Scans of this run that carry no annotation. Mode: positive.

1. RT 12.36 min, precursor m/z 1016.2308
Mass,norm. int.
132.122,8
480.582,87
481.584,40
523.677,5
536.652,100
536.776,5
537.655,66
538.662,16
1012.857,6
1013.854,6

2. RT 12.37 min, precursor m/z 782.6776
Mass,norm. int.
147.000,9
184.099,100
184.127,7
391.315,7
392.317,7
409.326,7
599.582,7
780.660,11
780.945,9
782.684,17

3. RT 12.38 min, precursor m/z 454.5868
Mass,norm. int.
105.091,89
153.118,81
163.183,84
189.203,97
230.287,92
258.317,85
274.289,100
309.918,87
379.242,88
452.511,83

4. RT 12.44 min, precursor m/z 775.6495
Mass,norm. int.
85.119,9
184.102,26
267.127,12
285.134,11
308.127,10
480.580,28
522.676,13
536.657,13
772.976,12
775.648,100

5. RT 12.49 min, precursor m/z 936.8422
Mass,norm. int.
145.075,20
313.331,100
314.336,21
315.341,23
339.353,96
351.176,32
374.233,42
392.248,30
577.631,34
578.638,36

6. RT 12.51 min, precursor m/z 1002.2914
Mass,norm. int.
309.340,8
353.372,6
371.174,6
494.664,6
522.697,100
523.702,51
524.703,12
525.712,7
536.684,10
941.788,8

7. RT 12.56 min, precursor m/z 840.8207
Mass,norm. int.
184.110,53
279.141,72
280.145,24
297.154,100
298.158,17
409.306,18
494.672,15
536.678,18
836.820,16
837.830,23

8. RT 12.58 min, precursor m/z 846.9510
Mass,norm. int.
184.128,68
280.173,32
298.189,28
480.660,30
536.736,42
666.832,100
667.837,39
684.856,92
685.861,45
843.850,29

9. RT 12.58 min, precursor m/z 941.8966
Mass,norm. int.
314.363,32
333.203,34
340.391,41
389.278,27
392.286,26
466.673,48
494.726,29
577.689,50
882.002,28
941.893,100

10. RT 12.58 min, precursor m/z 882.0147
Mass,norm. int.
389.252,25
577.674,29
577.705,23
578.699,32
579.698,23
644.713,30
877.975,35
878.782,23
879.989,44
882.015,100

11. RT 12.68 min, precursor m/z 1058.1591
Mass,norm. int.
161.115,4
462.436,4
480.515,5
522.595,100
522.659,4
522.781,5
523.599,50
524.603,11
536.578,8
537.576,9

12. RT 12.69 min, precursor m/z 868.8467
Mass,norm. int.
297.157,21
305.158,25
323.173,100
362.227,28
363.238,23
379.244,31
397.256,20
436.316,26
509.401,23
868.844,68

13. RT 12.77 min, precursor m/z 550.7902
Mass,norm. int.
160.173,10
222.056,11
247.313,9
339.333,9
464.661,10
492.703,11
494.713,9
532.695,13
534.753,15
550.788,100

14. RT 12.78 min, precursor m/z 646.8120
Mass,norm. int.
109.107,38
124.121,37
166.148,66
177.215,40
183.121,43
276.243,39
494.319,39
536.736,100
643.730,46
646.810,36

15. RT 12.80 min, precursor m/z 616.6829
Mass,norm. int.
50.057,19
124.110,19
137.128,16
163.139,14
237.269,21
276.169,16
448.433,15
480.589,16
481.356,15
616.681,100

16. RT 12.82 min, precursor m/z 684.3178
Mass,norm. int.
221.122,27
239.096,31
239.132,31
355.127,79
356.130,28
359.090,34
425.326,25
429.160,100
430.161,34
684.318,53

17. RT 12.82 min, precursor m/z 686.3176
Mass,norm. int.
221.121,48
223.114,27
239.097,40
239.134,36
299.112,49
355.130,73
359.088,100
360.089,30
429.161,78
430.158,43

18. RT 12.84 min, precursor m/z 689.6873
Mass,norm. int.
149.084,20
225.102,23
239.156,20
360.124,23
361.131,22
431.205,29
432.209,18
566.214,21
577.533,33
689.690,100

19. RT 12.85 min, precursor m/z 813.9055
Mass,norm. int.
184.125,100
185.127,10
279.156,9
536.723,9
554.550,10
604.761,6
627.706,5
797.927,6
811.827,6
811.896,6

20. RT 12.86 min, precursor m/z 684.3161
Mass,norm. int.
239.094,78
239.133,37
257.106,25
295.153,23
355.129,49
359.086,55
429.160,100
430.162,59
489.141,23
684.313,40

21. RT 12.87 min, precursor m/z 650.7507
Mass,norm. int.
252.305,16
262.291,12
264.311,100
265.316,21
280.309,8
282.326,17
536.670,12
537.665,11
632.736,11
648.713,12

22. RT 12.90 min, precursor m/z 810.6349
Mass,norm. int.
184.082,100
279.099,23
336.160,17
353.179,16
494.603,20
712.659,22
749.559,18
750.554,21
808.618,29
810.645,16

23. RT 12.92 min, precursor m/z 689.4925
Mass,norm. int.
86.098,10
137.057,9
241.070,28
315.143,11
430.087,10
465.239,13
466.253,10
522.594,10
577.364,20
689.494,100

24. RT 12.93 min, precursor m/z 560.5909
Mass,norm. int.
123.097,6
125.152,6
211.157,7
249.297,6
276.278,6
289.201,6
305.249,6
557.606,7
558.644,32
560.591,100

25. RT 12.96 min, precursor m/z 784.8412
Mass,norm. int.
184.131,100
207.166,11
235.169,11
261.158,9
279.176,55
280.177,11
297.192,42
353.271,35
354.272,7
409.355,8

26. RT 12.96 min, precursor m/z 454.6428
Mass,norm. int.
117.137,86
132.987,87
135.156,100
173.149,90
192.174,86
221.055,78
225.260,77
229.279,96
303.265,90
452.663,91

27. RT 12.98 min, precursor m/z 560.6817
Mass,norm. int.
124.127,2
201.189,2
231.211,2
255.201,2
277.305,3
293.305,3
545.739,3
558.577,3
558.736,7
560.681,100

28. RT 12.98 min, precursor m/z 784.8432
Mass,norm. int.
184.132,100
235.171,6
279.175,65
280.177,9
297.192,36
298.196,7
336.253,6
353.273,32
354.278,9
409.354,7

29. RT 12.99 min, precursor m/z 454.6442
Mass,norm. int.
101.105,39
119.119,40
121.141,35
169.100,41
177.177,35
187.099,40
211.217,33
254.253,33
437.668,37
452.671,100

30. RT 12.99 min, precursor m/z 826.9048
Mass,norm. int.
184.130,80
263.175,30
279.177,41
307.180,100
325.194,61
326.198,25
381.276,59
437.362,36
537.755,24
646.820,30

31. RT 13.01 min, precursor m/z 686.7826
Mass,norm. int.
169.103,24
195.131,31
197.148,23
221.115,18
223.131,44
239.130,44
241.150,100
315.245,23
560.682,28
577.561,18

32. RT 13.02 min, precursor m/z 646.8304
Mass,norm. int.
99.077,59
111.101,70
111.128,64
177.197,69
239.222,59
247.247,100
248.298,62
375.411,67
560.696,61
628.829,79

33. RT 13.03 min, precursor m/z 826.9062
Mass,norm. int.
184.133,71
307.181,65
308.187,18
325.201,46
326.202,23
381.279,100
382.283,41
628.800,23
646.824,16
823.927,19

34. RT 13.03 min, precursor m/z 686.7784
Mass,norm. int.
124.129,15
151.122,20
195.128,14
197.146,15
221.117,29
223.130,19
239.129,22
241.150,100
297.232,19
315.248,29

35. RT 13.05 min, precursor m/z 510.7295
Mass,norm. int.
97.133,3
107.087,3
112.149,3
303.245,3
471.929,3
492.713,10
493.556,3
493.715,5
508.749,36
510.730,100

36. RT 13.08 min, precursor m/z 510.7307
Mass,norm. int.
95.117,3
101.108,3
109.138,3
152.093,3
238.283,3
491.704,3
492.711,13
493.722,4
508.748,24
510.729,100

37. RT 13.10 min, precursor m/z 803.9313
Mass,norm. int.
184.134,100
185.136,9
267.202,4
494.732,7
522.770,13
560.687,5
603.794,4
621.800,5
661.832,8
803.939,13

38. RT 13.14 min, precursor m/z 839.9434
Mass,norm. int.
101.105,58
147.027,26
184.134,100
297.193,23
560.692,42
577.705,36
578.715,20
780.849,24
836.952,23
839.939,48

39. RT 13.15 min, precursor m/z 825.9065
Mass,norm. int.
184.135,100
307.185,60
308.187,25
325.202,45
551.692,31
560.690,32
642.804,25
766.836,37
767.830,30
822.911,27

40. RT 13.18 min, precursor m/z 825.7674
Mass,norm. int.
166.125,22
184.104,100
279.144,20
307.137,24
381.223,32
628.714,20
642.695,22
646.719,16
766.702,26
767.716,16

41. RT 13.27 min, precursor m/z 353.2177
Mass,norm. int.
124.084,46
148.085,100
149.087,13
160.034,7
172.088,7
230.138,81
231.140,16
233.152,7
254.138,7
267.180,7

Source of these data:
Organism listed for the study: Pseudomonas aeruginosa group
Mass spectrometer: maXis
Run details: material: sputum culture in artificial CF medium; setting: pH 6
Dataset: WinCF pH Experiments
